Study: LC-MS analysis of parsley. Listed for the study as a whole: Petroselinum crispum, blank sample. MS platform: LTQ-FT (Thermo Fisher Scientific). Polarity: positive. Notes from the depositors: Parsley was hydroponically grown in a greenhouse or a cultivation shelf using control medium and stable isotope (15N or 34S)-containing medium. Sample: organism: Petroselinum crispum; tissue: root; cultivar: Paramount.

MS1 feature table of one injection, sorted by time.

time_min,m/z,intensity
13.08,1171.401,6.4e4
13.08,614.738,5.4e4
13.08,386.164,4.1e4
13.08,1361.458,2.7e4
13.15,525.122,1.1e5
13.15,342.139,6.4e4
13.15,1099.877,3.8e4
13.19,549.228,8.9e4
13.19,1450.518,4.1e4
13.19,666.243,3.9e4
13.24,684.254,9.3e4
13.24,1047.281,7.9e4
13.24,867.224,5.6e4
13.24,1217.886,3.9e4
13.29,885.246,1.2e5
13.29,833.296,9.3e4
13.29,1407.433,8.7e4
13.29,1206.438,7.7e4
13.29,1026.377,4.8e4
13.29,1175.405,4.1e4
13.29,1217.414,2.6e4
13.29,1046.840,2.3e4
13.29,1396.954,2.0e4
13.33,1207.428,1.3e5
13.33,864.317,1.2e5
13.33,1227.368,1.1e5
13.33,653.236,1.0e5
13.38,607.167,7.5e4
13.38,541.140,6.9e4
13.38,193.070,4.5e4
13.38,1386.497,4.4e4
13.38,696.226,3.2e4
13.38,533.155,3.1e4
13.38,1046.819,2.4e4
13.43,1387.497,1.0e5
13.43,712.199,9.9e4
13.43,707.223,8.6e4
13.43,1054.310,5.2e4
13.43,834.303,4.0e4
13.43,855.239,3.1e4
13.43,819.280,2.3e4
13.48,738.150,7.8e4
13.48,492.191,6.8e4
13.48,441.100,4.2e4
13.48,1047.402,3.8e4
13.48,875.273,3.7e4
13.48,1225.875,2.9e4
13.48,1176.436,2.1e4
13.53,883.255,8.0e4
13.53,1125.337,4.8e4
13.53,477.155,4.1e4
13.53,704.712,2.7e4
13.53,149.070,1.7e4
13.57,1153.395,4.9e4
13.57,541.643,2.8e4
13.57,525.165,2.4e4
13.62,275.078,4.8e4
13.62,739.153,3.8e4
13.62,370.083,3.7e4
13.62,824.229,2.5e4
13.62,198.185,1.1e4
13.66,487.068,1.3e5
13.66,307.164,8.1e4
13.66,242.087,5.2e4
13.66,189.039,4.6e4
13.66,605.131,3.6e4
13.66,471.095,2.8e4
13.66,225.061,2.6e4
13.66,493.190,2.4e4
13.66,207.112,2.2e4
13.66,247.042,1.6e4
13.70,243.084,4.9e4
13.70,602.075,3.3e4
13.70,829.279,2.1e4
13.75,923.267,6.2e4
13.75,513.118,3.5e4
13.75,646.176,3.5e4
13.75,1127.650,2.0e4
13.75,207.049,1.4e4
13.80,607.117,6.0e4
13.85,885.250,1.4e5
13.90,967.412,5.3e4
13.90,561.195,4.2e4
13.90,518.837,3.1e4
13.90,846.068,2.8e4
13.97,465.172,1.5e5
13.97,517.717,1.0e5
13.97,962.248,1.0e5
13.97,519.212,9.6e4
13.97,562.953,9.0e4
13.97,843.104,8.6e4
13.97,675.751,6.9e4
13.97,560.322,6.6e4
13.97,747.092,6.3e4
13.97,959.680,6.2e4
13.97,518.463,5.7e4
13.97,447.145,5.6e4
13.97,677.020,5.2e4
13.97,612.646,5.1e4
13.97,518.091,4.6e4
